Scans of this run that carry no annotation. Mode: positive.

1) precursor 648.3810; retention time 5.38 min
{84.081 / 6; 199.108 / 8; 229.154 / 100; 230.157 / 22; 235.125 / 8; 268.276 / 6; 287.168 / 15; 310.982 / 6; 315.167 / 10; 357.167 / 11; 428.251 / 15; 470.263 / 14; 486.286 / 6; 598.339 / 7; 609.682 / 6; 624.341 / 8; 626.995 / 8; 641.362 / 6}

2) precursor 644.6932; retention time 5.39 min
{229.153 / 100; 230.161 / 10; 234.120 / 10; 235.127 / 14; 237.106 / 8; 315.163 / 10; 339.083 / 8; 357.196 / 8; 391.010 / 9; 523.278 / 9; 576.361 / 17; 580.334 / 8; 613.330 / 9; 615.665 / 12; 623.337 / 9; 625.055 / 9; 640.365 / 9; 642.370 / 8}

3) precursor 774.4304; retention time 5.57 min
{184.072 / 100; 242.147 / 23; 243.135 / 84; 244.139 / 15; 261.144 / 26; 356.208 / 13; 374.221 / 12; 431.914 / 11; 484.280 / 44; 531.499 / 11; 644.366 / 19; 647.343 / 17; 708.881 / 20; 709.376 / 21; 760.421 / 11; 770.640 / 12; 771.607 / 19; 772.614 / 29}

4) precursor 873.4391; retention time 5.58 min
{143.118 / 5; 175.090 / 11; 203.084 / 6; 260.104 / 17; 345.193 / 23; 373.188 / 15; 476.249 / 3; 504.231 / 6; 618.262 / 5; 703.375 / 3; 804.398 / 4; 804.737 / 5; 831.473 / 4; 831.943 / 5; 837.414 / 4; 866.121 / 5; 871.431 / 68; 871.766 / 100}

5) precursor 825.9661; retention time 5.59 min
{184.073 / 25; 242.189 / 11; 259.100 / 16; 262.120 / 13; 306.148 / 29; 366.131 / 11; 390.173 / 15; 391.181 / 12; 434.239 / 44; 435.248 / 14; 547.323 / 24; 548.318 / 15; 548.353 / 12; 646.396 / 19; 759.472 / 32; 779.373 / 17; 803.465 / 12; 825.975 / 100}

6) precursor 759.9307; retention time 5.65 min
{87.101 / 7; 138.060 / 7; 166.089 / 7; 184.073 / 100; 186.075 / 8; 204.087 / 21; 264.271 / 16; 274.090 / 46; 275.094 / 8; 366.139 / 27; 367.133 / 8; 376.207 / 7; 383.259 / 9; 520.513 / 34; 729.063 / 7; 743.367 / 7; 746.063 / 7; 757.660 / 7}

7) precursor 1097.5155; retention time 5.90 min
{249.137 / 6; 304.151 / 7; 366.137 / 6; 512.242 / 10; 605.264 / 7; 605.554 / 8; 732.678 / 8; 753.600 / 7; 755.563 / 8; 769.588 / 6; 794.730 / 6; 873.395 / 12; 949.255 / 8; 954.559 / 8; 1025.999 / 8; 1044.983 / 6; 1074.611 / 8; 1097.509 / 100}

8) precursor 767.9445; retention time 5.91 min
{184.073 / 100; 187.145 / 9; 215.137 / 15; 272.162 / 10; 293.157 / 7; 393.220 / 9; 403.192 / 8; 498.268 / 12; 505.266 / 8; 516.311 / 7; 627.532 / 17; 628.534 / 13; 629.556 / 11; 650.379 / 7; 650.891 / 11; 677.391 / 6; 689.374 / 7; 767.945 / 27}

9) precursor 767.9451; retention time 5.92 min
{184.073 / 100; 187.145 / 12; 215.138 / 7; 272.157 / 6; 393.223 / 7; 403.192 / 6; 437.188 / 5; 516.294 / 6; 619.395 / 5; 625.511 / 6; 627.533 / 21; 628.543 / 7; 629.546 / 10; 649.883 / 7; 650.387 / 7; 723.929 / 9; 732.480 / 6; 767.939 / 20}

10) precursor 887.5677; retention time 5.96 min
{101.074 / 10; 145.047 / 9; 269.227 / 17; 283.019 / 16; 299.176 / 9; 341.307 / 36; 342.309 / 23; 405.214 / 12; 526.342 / 10; 570.333 / 10; 625.519 / 18; 627.534 / 100; 628.543 / 45; 629.547 / 94; 630.546 / 15; 723.232 / 13; 754.356 / 9; 844.402 / 10}

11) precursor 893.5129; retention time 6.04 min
{229.154 / 100; 230.150 / 11; 359.163 / 9; 465.210 / 10; 470.260 / 11; 583.348 / 12; 585.326 / 20; 600.713 / 9; 624.352 / 11; 629.548 / 22; 630.559 / 40; 640.371 / 20; 656.322 / 9; 849.481 / 10; 868.502 / 9; 889.029 / 9; 889.290 / 12; 890.486 / 9}

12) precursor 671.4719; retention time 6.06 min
{84.082 / 12; 120.081 / 9; 129.102 / 95; 186.124 / 100; 187.124 / 14; 243.144 / 6; 258.138 / 6; 264.269 / 7; 268.223 / 7; 347.227 / 7; 435.333 / 11; 436.338 / 9; 453.341 / 24; 538.432 / 14; 548.416 / 20; 566.428 / 43; 567.429 / 16; 671.475 / 54}

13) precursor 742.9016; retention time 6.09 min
{184.073 / 100; 235.105 / 3; 277.145 / 3; 284.130 / 3; 364.146 / 4; 381.190 / 3; 415.214 / 7; 437.191 / 25; 438.193 / 9; 587.901 / 3; 599.500 / 4; 599.541 / 3; 601.509 / 5; 603.532 / 24; 604.544 / 8; 605.554 / 13; 727.711 / 3; 742.896 / 3}

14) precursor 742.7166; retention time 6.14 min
{136.073 / 6; 161.089 / 4; 184.072 / 100; 185.078 / 4; 267.117 / 7; 281.139 / 5; 293.109 / 4; 295.107 / 5; 415.210 / 18; 416.204 / 4; 437.193 / 32; 438.198 / 11; 439.198 / 5; 601.521 / 6; 603.540 / 25; 604.538 / 5; 605.554 / 13; 649.342 / 4}

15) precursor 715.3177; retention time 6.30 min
{184.074 / 19; 243.137 / 9; 249.158 / 9; 255.102 / 8; 277.155 / 10; 280.262 / 14; 298.276 / 9; 337.272 / 12; 339.282 / 6; 518.292 / 6; 575.497 / 14; 576.530 / 7; 577.530 / 18; 647.127 / 5; 659.331 / 6; 660.365 / 6; 693.794 / 7; 715.318 / 100}

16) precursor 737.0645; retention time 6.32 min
{136.075 / 63; 161.092 / 39; 184.073 / 100; 243.106 / 29; 249.160 / 76; 277.158 / 43; 314.151 / 28; 332.153 / 31; 348.194 / 27; 415.218 / 24; 518.296 / 32; 595.829 / 40; 631.388 / 24; 645.324 / 35; 669.368 / 31; 707.719 / 26; 725.887 / 45; 734.563 / 33}

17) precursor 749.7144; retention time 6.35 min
{136.074 / 15; 184.072 / 100; 249.160 / 19; 277.154 / 18; 361.271 / 53; 362.278 / 11; 363.286 / 8; 389.303 / 5; 390.277 / 14; 392.292 / 15; 419.233 / 6; 605.547 / 17; 606.548 / 11; 611.538 / 12; 612.547 / 8; 746.606 / 39; 747.608 / 23; 749.717 / 5}

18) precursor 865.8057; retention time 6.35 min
{136.073 / 8; 184.081 / 14; 189.127 / 7; 259.103 / 10; 293.113 / 12; 311.260 / 7; 314.156 / 7; 364.152 / 7; 423.305 / 6; 437.193 / 9; 520.514 / 7; 603.534 / 100; 604.535 / 50; 605.542 / 52; 606.565 / 17; 699.778 / 7; 783.427 / 6; 865.799 / 8}

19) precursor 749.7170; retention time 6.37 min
{136.076 / 9; 184.073 / 100; 185.077 / 7; 186.080 / 5; 249.160 / 14; 361.274 / 46; 362.274 / 11; 389.300 / 6; 392.291 / 9; 437.193 / 7; 605.545 / 12; 606.552 / 10; 609.520 / 5; 611.546 / 13; 612.540 / 5; 745.600 / 6; 746.600 / 37; 747.607 / 24}

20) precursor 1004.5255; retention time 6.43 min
{136.075 / 20; 283.128 / 84; 284.130 / 17; 295.112 / 18; 343.194 / 16; 414.171 / 100; 415.173 / 34; 478.290 / 23; 502.296 / 14; 513.235 / 34; 514.244 / 15; 524.282 / 13; 910.476 / 16; 964.841 / 19; 965.168 / 23; 965.511 / 16; 998.171 / 11; 1004.527 / 27}

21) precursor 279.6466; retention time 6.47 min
{85.067 / 20; 123.077 / 34; 124.999 / 50; 133.062 / 28; 136.940 / 19; 148.000 / 18; 162.942 / 23; 166.056 / 22; 179.019 / 17; 181.026 / 43; 184.072 / 100; 185.074 / 16; 187.024 / 30; 191.177 / 15; 216.977 / 24; 218.988 / 18; 226.008 / 19; 240.098 / 70}

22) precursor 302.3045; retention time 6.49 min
{88.078 / 9; 102.095 / 12; 110.105 / 10; 110.974 / 6; 142.043 / 7; 145.059 / 6; 164.869 / 9; 165.125 / 6; 186.119 / 9; 213.165 / 8; 226.944 / 6; 240.266 / 5; 258.288 / 5; 283.285 / 6; 284.292 / 37; 302.303 / 100}

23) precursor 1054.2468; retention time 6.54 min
{203.100 / 4; 244.123 / 4; 341.132 / 6; 358.172 / 100; 359.171 / 12; 461.283 / 4; 471.254 / 12; 472.268 / 5; 478.286 / 10; 479.289 / 9; 521.333 / 6; 605.551 / 6; 742.580 / 5; 766.564 / 8; 768.599 / 5; 875.364 / 4; 878.152 / 7; 1054.239 / 11}

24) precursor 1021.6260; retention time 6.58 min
{104.106 / 5; 184.071 / 7; 343.170 / 2; 454.146 / 2; 483.251 / 3; 502.324 / 3; 503.326 / 2; 520.339 / 100; 521.346 / 33; 521.398 / 3; 522.348 / 4; 542.319 / 15; 542.371 / 2; 543.323 / 5; 544.347 / 12; 545.341 / 4; 566.323 / 3; 751.134 / 2}

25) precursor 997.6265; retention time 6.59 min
{104.110 / 15; 168.071 / 7; 184.073 / 15; 204.084 / 12; 275.100 / 7; 366.137 / 19; 520.338 / 100; 521.341 / 24; 542.322 / 17; 544.349 / 13; 545.338 / 9; 566.331 / 13; 606.546 / 10; 630.611 / 7; 658.236 / 9; 766.579 / 7; 994.719 / 12; 995.724 / 10}

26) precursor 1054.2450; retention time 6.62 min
{212.104 / 3; 217.118 / 2; 341.150 / 5; 358.172 / 100; 359.174 / 26; 360.181 / 9; 366.140 / 2; 372.177 / 2; 454.291 / 4; 471.255 / 12; 548.527 / 2; 569.244 / 2; 572.289 / 2; 584.356 / 2; 880.426 / 2; 993.596 / 3; 1048.883 / 2; 1054.246 / 11}

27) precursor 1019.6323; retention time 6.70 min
{143.114 / 4; 184.072 / 52; 185.076 / 5; 313.274 / 5; 339.293 / 19; 353.292 / 4; 358.175 / 6; 366.141 / 4; 496.337 / 100; 497.342 / 38; 498.346 / 6; 502.343 / 4; 518.315 / 4; 520.332 / 4; 524.292 / 5; 657.245 / 7; 720.603 / 4; 924.499 / 4}

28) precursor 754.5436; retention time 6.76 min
{129.101 / 3; 147.112 / 4; 184.073 / 100; 260.195 / 10; 268.225 / 5; 339.289 / 4; 361.272 / 16; 362.277 / 7; 363.286 / 5; 382.269 / 25; 383.276 / 4; 389.300 / 4; 467.360 / 8; 495.351 / 7; 496.352 / 4; 611.535 / 6; 613.545 / 4; 754.541 / 65}

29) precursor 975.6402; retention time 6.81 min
{104.107 / 2; 184.073 / 3; 264.266 / 7; 265.274 / 2; 282.277 / 2; 313.269 / 2; 454.292 / 5; 478.327 / 4; 496.337 / 100; 497.342 / 25; 498.339 / 5; 518.316 / 2; 612.603 / 2; 613.608 / 2; 630.617 / 11; 631.619 / 5; 632.618 / 3; 954.719 / 2}

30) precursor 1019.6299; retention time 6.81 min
{104.107 / 4; 184.072 / 13; 339.290 / 4; 340.295 / 2; 478.326 / 2; 480.300 / 1; 496.337 / 100; 497.343 / 30; 498.344 / 4; 518.314 / 3; 522.356 / 10; 523.356 / 1; 524.290 / 2; 525.304 / 1; 544.335 / 2; 657.237 / 1; 1017.585 / 1; 1017.684 / 8}

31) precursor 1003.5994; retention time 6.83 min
{184.073 / 47; 185.074 / 1; 314.278 / 1; 339.288 / 76; 340.295 / 14; 341.297 / 1; 480.307 / 37; 481.306 / 9; 496.338 / 2; 504.342 / 2; 518.325 / 1; 522.353 / 100; 523.358 / 33; 524.294 / 3; 524.357 / 6; 544.349 / 2; 743.573 / 1; 906.035 / 1}

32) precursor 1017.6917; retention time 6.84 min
{184.072 / 48; 185.075 / 5; 278.284 / 3; 339.292 / 15; 459.246 / 3; 496.337 / 100; 497.345 / 27; 498.337 / 4; 499.346 / 4; 522.354 / 80; 523.357 / 25; 524.361 / 4; 544.338 / 16; 546.344 / 3; 720.591 / 4; 721.589 / 4; 742.576 / 4; 1017.689 / 54}

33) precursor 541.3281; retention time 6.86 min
{86.096 / 4; 104.106 / 11; 127.108 / 3; 146.982 / 34; 181.021 / 2; 184.071 / 19; 240.103 / 6; 339.287 / 33; 340.292 / 6; 361.274 / 4; 372.189 / 4; 475.217 / 10; 485.261 / 100; 486.269 / 7; 511.788 / 6; 512.287 / 3; 522.343 / 3; 541.325 / 11}

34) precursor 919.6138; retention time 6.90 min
{184.078 / 4; 308.296 / 6; 339.288 / 37; 341.295 / 5; 379.258 / 4; 397.271 / 23; 398.277 / 5; 419.249 / 7; 422.301 / 8; 423.311 / 9; 440.313 / 69; 441.321 / 28; 462.300 / 27; 463.294 / 8; 480.306 / 100; 481.314 / 20; 482.359 / 13; 522.354 / 5}

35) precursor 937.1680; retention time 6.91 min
{123.118 / 10; 132.107 / 9; 219.137 / 18; 277.157 / 12; 440.309 / 17; 462.250 / 13; 462.297 / 21; 480.307 / 100; 481.306 / 14; 496.364 / 10; 502.289 / 21; 503.287 / 16; 504.344 / 20; 522.355 / 11; 809.518 / 9; 924.811 / 10; 933.518 / 10; 935.537 / 9}

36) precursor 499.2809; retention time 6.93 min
{104.106 / 12; 120.969 / 3; 184.074 / 14; 185.074 / 7; 186.084 / 4; 195.005 / 6; 337.651 / 3; 339.285 / 19; 361.274 / 11; 441.232 / 9; 459.248 / 100; 460.248 / 9; 475.214 / 22; 476.224 / 6; 482.360 / 7; 494.251 / 4; 496.340 / 8; 497.334 / 5}

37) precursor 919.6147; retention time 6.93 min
{104.108 / 6; 105.109 / 5; 216.063 / 5; 339.289 / 54; 340.290 / 6; 438.295 / 50; 439.301 / 10; 462.297 / 27; 463.295 / 7; 480.307 / 100; 481.312 / 30; 482.313 / 10; 482.358 / 94; 483.365 / 30; 484.373 / 6; 504.345 / 6; 522.348 / 6; 544.331 / 15}

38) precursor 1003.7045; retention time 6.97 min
{104.107 / 11; 105.113 / 1; 184.073 / 7; 480.343 / 55; 481.347 / 18; 482.359 / 27; 483.360 / 8; 502.324 / 1; 504.343 / 3; 522.353 / 100; 523.356 / 35; 524.362 / 5; 544.338 / 3; 1001.690 / 31; 1003.698 / 14}

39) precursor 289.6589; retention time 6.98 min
{79.057 / 13; 91.053 / 10; 111.010 / 9; 124.996 / 13; 131.012 / 12; 136.930 / 9; 142.982 / 9; 175.152 / 9; 180.963 / 17; 181.025 / 15; 184.071 / 100; 190.967 / 26; 192.953 / 13; 228.975 / 22; 230.987 / 11; 240.100 / 13; 252.969 / 9; 255.999 / 12}

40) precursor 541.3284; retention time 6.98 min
{86.095 / 3; 102.089 / 2; 104.107 / 36; 146.981 / 2; 184.070 / 4; 221.059 / 2; 240.099 / 2; 255.240 / 2; 281.169 / 2; 339.287 / 13; 354.308 / 2; 385.073 / 2; 451.484 / 2; 485.261 / 100; 486.261 / 7; 501.231 / 2; 504.342 / 4; 511.790 / 3}

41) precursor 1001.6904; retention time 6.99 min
{104.106 / 7; 105.118 / 4; 184.071 / 9; 204.089 / 6; 274.092 / 4; 366.139 / 4; 480.343 / 59; 481.350 / 31; 482.360 / 11; 502.333 / 4; 522.353 / 100; 523.362 / 35; 524.358 / 9; 544.336 / 9; 584.446 / 4; 628.532 / 6; 735.727 / 4; 1001.689 / 29}

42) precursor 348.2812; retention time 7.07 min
{93.067 / 7; 102.090 / 87; 103.090 / 8; 123.118 / 17; 130.121 / 8; 136.926 / 7; 139.073 / 7; 202.103 / 11; 234.185 / 9; 255.229 / 100; 256.237 / 21; 284.188 / 10; 296.948 / 8; 302.194 / 40; 302.243 / 7; 312.288 / 77; 313.292 / 16; 331.251 / 9}

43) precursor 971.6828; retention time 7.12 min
{104.106 / 4; 264.268 / 14; 265.270 / 4; 365.304 / 6; 464.313 / 12; 465.327 / 4; 506.328 / 13; 507.365 / 4; 508.373 / 100; 509.379 / 27; 510.356 / 13; 511.357 / 5; 612.607 / 8; 628.602 / 7; 630.615 / 49; 631.624 / 22; 954.721 / 7; 955.731 / 8}

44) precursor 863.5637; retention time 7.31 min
{184.072 / 36; 185.076 / 7; 263.233 / 5; 264.263 / 5; 337.272 / 5; 339.290 / 6; 341.305 / 5; 502.509 / 6; 520.516 / 10; 521.499 / 5; 601.519 / 21; 602.527 / 6; 603.532 / 100; 604.539 / 41; 605.545 / 47; 606.553 / 8; 744.583 / 5; 861.363 / 5}

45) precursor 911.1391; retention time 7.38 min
{253.106 / 8; 283.013 / 12; 476.285 / 10; 506.265 / 10; 585.256 / 9; 629.537 / 15; 630.538 / 9; 631.567 / 33; 632.554 / 8; 634.572 / 8; 653.554 / 22; 654.585 / 10; 750.998 / 9; 861.524 / 9; 865.012 / 10; 907.516 / 18; 909.549 / 100; 911.134 / 31}

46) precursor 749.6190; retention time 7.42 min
{184.073 / 100; 185.077 / 10; 186.076 / 3; 361.271 / 19; 362.275 / 4; 364.264 / 4; 387.293 / 2; 389.306 / 3; 390.278 / 5; 392.291 / 3; 605.549 / 7; 606.553 / 5; 609.528 / 3; 611.543 / 6; 745.593 / 8; 746.600 / 39; 747.605 / 27; 749.618 / 3}

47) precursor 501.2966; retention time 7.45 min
{89.059 / 3; 109.100 / 3; 133.088 / 2; 175.150 / 3; 176.996 / 4; 205.117 / 3; 205.195 / 3; 254.038 / 3; 259.244 / 3; 341.303 / 14; 359.209 / 4; 361.275 / 14; 362.278 / 3; 443.249 / 14; 461.264 / 100; 462.262 / 6; 477.225 / 9; 495.253 / 3}

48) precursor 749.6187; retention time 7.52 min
{184.073 / 100; 185.076 / 10; 361.273 / 22; 362.273 / 5; 387.292 / 3; 389.302 / 3; 390.279 / 3; 392.289 / 6; 484.277 / 3; 605.547 / 10; 606.549 / 4; 609.518 / 4; 611.537 / 7; 612.541 / 2; 745.592 / 8; 746.602 / 46; 747.608 / 29; 749.619 / 7}

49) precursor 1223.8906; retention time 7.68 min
{184.071 / 30; 185.076 / 3; 339.292 / 3; 366.137 / 11; 420.325 / 6; 466.332 / 4; 510.387 / 5; 755.573 / 5; 756.594 / 4; 757.588 / 3; 758.569 / 100; 759.571 / 49; 760.578 / 33; 761.583 / 6; 762.607 / 6; 766.560 / 3; 780.543 / 4; 792.585 / 5}

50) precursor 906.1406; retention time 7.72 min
{105.068 / 6; 184.073 / 37; 204.086 / 6; 213.160 / 7; 283.015 / 6; 466.326 / 8; 530.380 / 6; 625.518 / 6; 626.526 / 7; 627.534 / 100; 628.538 / 33; 629.539 / 21; 647.498 / 7; 663.457 / 6; 835.712 / 6; 856.807 / 7; 903.704 / 8; 906.153 / 28}

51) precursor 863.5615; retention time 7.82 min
{123.115 / 4; 132.080 / 4; 184.072 / 48; 216.120 / 4; 254.148 / 4; 263.232 / 7; 264.267 / 7; 265.253 / 6; 267.268 / 5; 339.291 / 6; 368.358 / 5; 520.505 / 7; 601.516 / 21; 602.511 / 7; 603.531 / 100; 604.534 / 56; 605.550 / 25; 606.549 / 10}

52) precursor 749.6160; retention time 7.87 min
{184.073 / 100; 185.076 / 9; 186.079 / 2; 361.273 / 22; 362.276 / 3; 364.263 / 3; 385.275 / 2; 387.288 / 6; 390.277 / 5; 392.286 / 3; 605.551 / 5; 606.551 / 3; 609.517 / 4; 611.539 / 8; 745.594 / 9; 746.602 / 37; 747.605 / 26; 749.621 / 4}

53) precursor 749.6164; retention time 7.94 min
{184.072 / 100; 185.076 / 11; 186.076 / 2; 361.273 / 22; 362.275 / 5; 364.258 / 3; 387.285 / 4; 390.273 / 7; 392.289 / 2; 605.547 / 5; 606.551 / 2; 609.519 / 7; 610.527 / 2; 611.538 / 8; 745.590 / 7; 746.600 / 38; 747.604 / 26; 749.615 / 4}

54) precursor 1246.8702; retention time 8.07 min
{184.073 / 38; 366.136 / 5; 603.538 / 3; 746.610 / 5; 756.537 / 3; 757.550 / 3; 758.565 / 85; 759.574 / 41; 760.585 / 100; 760.681 / 3; 761.511 / 3; 761.585 / 51; 762.591 / 14; 763.581 / 3; 766.569 / 4; 782.546 / 2; 786.588 / 3; 788.608 / 2}

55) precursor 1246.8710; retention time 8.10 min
{168.063 / 2; 184.073 / 20; 185.078 / 2; 334.121 / 2; 366.149 / 3; 663.478 / 2; 747.605 / 2; 758.566 / 72; 759.572 / 27; 760.584 / 100; 761.586 / 55; 762.588 / 16; 763.189 / 2; 763.593 / 3; 766.559 / 4; 770.596 / 3; 782.553 / 4; 786.607 / 3}

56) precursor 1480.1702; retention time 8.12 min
{184.074 / 35; 705.595 / 16; 706.594 / 13; 720.589 / 16; 721.586 / 11; 724.518 / 11; 726.525 / 12; 744.591 / 18; 746.593 / 15; 753.563 / 15; 758.566 / 100; 759.575 / 27; 760.586 / 73; 761.582 / 32; 784.583 / 12; 810.586 / 11; 1478.166 / 23; 1480.153 / 43}

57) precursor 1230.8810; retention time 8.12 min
{184.073 / 40; 366.143 / 35; 466.329 / 5; 665.305 / 5; 741.586 / 6; 742.571 / 17; 743.581 / 7; 744.587 / 100; 745.591 / 50; 746.608 / 66; 747.606 / 15; 748.609 / 13; 758.565 / 11; 759.566 / 7; 760.587 / 8; 782.562 / 5; 788.618 / 7; 808.598 / 6}

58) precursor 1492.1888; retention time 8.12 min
{184.072 / 25; 744.583 / 87; 745.603 / 21; 746.605 / 47; 747.610 / 21; 758.566 / 32; 760.581 / 78; 761.587 / 57; 763.609 / 22; 766.568 / 22; 770.603 / 100; 771.619 / 28; 772.614 / 27; 786.591 / 27; 788.632 / 29; 1489.173 / 20; 1490.194 / 53; 1492.186 / 46}

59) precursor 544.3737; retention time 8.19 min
{96.055 / 7; 109.103 / 8; 111.115 / 6; 124.998 / 7; 194.998 / 6; 263.042 / 8; 296.117 / 7; 317.199 / 7; 319.111 / 34; 320.112 / 9; 341.320 / 14; 372.364 / 42; 375.172 / 100; 390.388 / 15; 393.160 / 6; 431.232 / 23; 432.231 / 7; 544.374 / 6}

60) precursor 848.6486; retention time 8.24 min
{86.099 / 1; 124.998 / 2; 146.027 / 1; 146.981 / 2; 184.073 / 100; 185.075 / 5; 665.585 / 1; 787.559 / 2; 788.536 / 1; 789.586 / 3; 790.570 / 1; 808.001 / 2; 845.629 / 1; 846.645 / 2; 848.654 / 12}

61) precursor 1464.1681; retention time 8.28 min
{184.074 / 42; 720.586 / 34; 721.593 / 20; 734.561 / 34; 735.577 / 13; 744.585 / 34; 745.596 / 19; 746.587 / 15; 758.575 / 21; 759.567 / 27; 760.582 / 100; 761.585 / 54; 762.593 / 26; 797.616 / 13; 798.636 / 15; 802.672 / 27; 1462.160 / 19; 1464.166 / 32}

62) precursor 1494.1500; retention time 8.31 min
{184.071 / 32; 720.589 / 18; 744.590 / 100; 745.594 / 49; 746.608 / 75; 747.611 / 19; 758.568 / 17; 760.589 / 47; 761.587 / 43; 770.612 / 59; 771.608 / 23; 772.610 / 24; 788.615 / 22; 796.624 / 16; 1490.180 / 27; 1491.211 / 22; 1492.220 / 29; 1494.145 / 48}

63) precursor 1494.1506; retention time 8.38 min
{184.071 / 70; 734.570 / 23; 742.568 / 20; 744.585 / 92; 745.596 / 53; 746.597 / 50; 747.608 / 22; 758.576 / 31; 760.582 / 100; 761.588 / 40; 762.592 / 30; 766.565 / 41; 770.595 / 46; 771.606 / 34; 772.622 / 30; 788.608 / 25; 1492.178 / 32; 1494.149 / 69}

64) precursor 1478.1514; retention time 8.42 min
{184.071 / 32; 720.586 / 24; 724.532 / 18; 732.600 / 13; 734.571 / 21; 744.582 / 23; 745.598 / 17; 746.622 / 23; 747.615 / 23; 750.549 / 15; 752.552 / 46; 754.582 / 19; 758.585 / 42; 759.564 / 20; 760.589 / 47; 761.586 / 22; 1476.138 / 26; 1478.150 / 100}

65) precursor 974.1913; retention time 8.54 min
{237.126 / 25; 264.268 / 11; 612.602 / 5; 613.622 / 5; 628.597 / 11; 629.608 / 9; 630.617 / 100; 631.622 / 45; 632.627 / 8; 648.625 / 20; 649.634 / 10; 728.294 / 5; 747.294 / 4; 952.706 / 5; 954.724 / 30; 955.719 / 20; 956.736 / 5; 957.740 / 4}

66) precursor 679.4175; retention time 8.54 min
{86.090 / 4; 123.081 / 3; 184.076 / 12; 185.103 / 4; 223.209 / 3; 264.267 / 3; 268.129 / 3; 279.266 / 2; 313.271 / 2; 495.264 / 7; 537.529 / 3; 551.323 / 13; 552.335 / 7; 607.396 / 11; 663.456 / 6; 664.457 / 5; 677.404 / 5; 679.417 / 100}

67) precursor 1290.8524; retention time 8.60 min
{184.073 / 18; 185.076 / 2; 564.440 / 5; 565.439 / 2; 756.546 / 3; 757.554 / 3; 758.565 / 26; 759.567 / 9; 759.661 / 2; 760.583 / 100; 761.585 / 39; 762.586 / 15; 763.590 / 3; 770.615 / 2; 771.608 / 2; 772.608 / 3; 798.635 / 2; 806.559 / 2}

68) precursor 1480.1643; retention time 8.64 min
{184.072 / 33; 721.592 / 16; 724.543 / 13; 728.570 / 13; 734.571 / 74; 747.606 / 13; 750.549 / 14; 752.562 / 27; 754.564 / 23; 758.563 / 46; 759.584 / 16; 760.582 / 100; 761.586 / 50; 770.613 / 14; 1476.159 / 13; 1477.128 / 14; 1478.154 / 67; 1480.164 / 59}

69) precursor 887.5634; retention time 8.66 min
{137.131 / 4; 184.073 / 37; 185.070 / 5; 203.175 / 5; 268.269 / 5; 270.231 / 4; 283.017 / 7; 341.306 / 27; 342.304 / 7; 343.311 / 4; 625.514 / 7; 627.535 / 100; 628.530 / 39; 629.549 / 49; 630.551 / 11; 631.559 / 6; 709.762 / 5; 765.610 / 4}

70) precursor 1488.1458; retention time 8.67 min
{184.072 / 7; 734.569 / 39; 735.574 / 19; 736.570 / 9; 744.593 / 10; 758.568 / 21; 759.558 / 13; 760.583 / 100; 761.588 / 39; 762.592 / 19; 763.599 / 7; 784.578 / 12; 785.586 / 9; 786.598 / 25; 787.597 / 13; 788.619 / 8; 789.616 / 8; 1488.167 / 5}

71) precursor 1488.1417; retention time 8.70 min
{184.074 / 16; 721.589 / 8; 728.566 / 5; 734.567 / 53; 735.567 / 30; 744.593 / 9; 747.603 / 6; 758.568 / 19; 759.576 / 11; 760.585 / 100; 761.590 / 41; 762.592 / 26; 763.585 / 5; 784.577 / 13; 786.601 / 25; 787.594 / 12; 788.618 / 22; 789.622 / 6}

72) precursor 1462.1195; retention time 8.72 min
{184.071 / 13; 718.573 / 6; 719.569 / 5; 720.593 / 8; 729.600 / 5; 734.565 / 63; 735.574 / 37; 736.575 / 10; 758.572 / 38; 759.573 / 8; 759.620 / 6; 760.579 / 100; 761.591 / 38; 762.592 / 13; 763.603 / 5; 789.614 / 5; 798.652 / 9; 799.628 / 6}

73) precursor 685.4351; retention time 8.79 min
{184.070 / 12; 211.054 / 5; 227.133 / 6; 265.249 / 4; 299.258 / 4; 323.255 / 5; 325.196 / 6; 325.269 / 6; 339.144 / 7; 353.216 / 4; 379.002 / 5; 423.216 / 4; 425.209 / 4; 496.266 / 7; 550.937 / 4; 553.346 / 8; 612.434 / 4; 685.435 / 100}

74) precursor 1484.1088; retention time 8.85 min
{184.068 / 15; 720.583 / 10; 728.563 / 11; 734.566 / 58; 735.565 / 20; 758.573 / 56; 759.571 / 15; 760.585 / 100; 761.592 / 48; 762.590 / 15; 782.544 / 11; 782.597 / 9; 784.596 / 20; 785.578 / 9; 786.592 / 23; 787.603 / 8; 788.606 / 9; 1481.167 / 10}

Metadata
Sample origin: Homo sapiens
Instrument: maXis
Preparation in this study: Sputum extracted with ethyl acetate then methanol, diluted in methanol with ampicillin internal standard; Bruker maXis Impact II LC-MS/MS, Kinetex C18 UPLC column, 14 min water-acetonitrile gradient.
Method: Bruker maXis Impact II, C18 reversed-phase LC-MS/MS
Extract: ethyl acetate and methanol
Clinical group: cystic fibrosis
Material: sputum
Data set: Longitudinal CF Sputum Samples
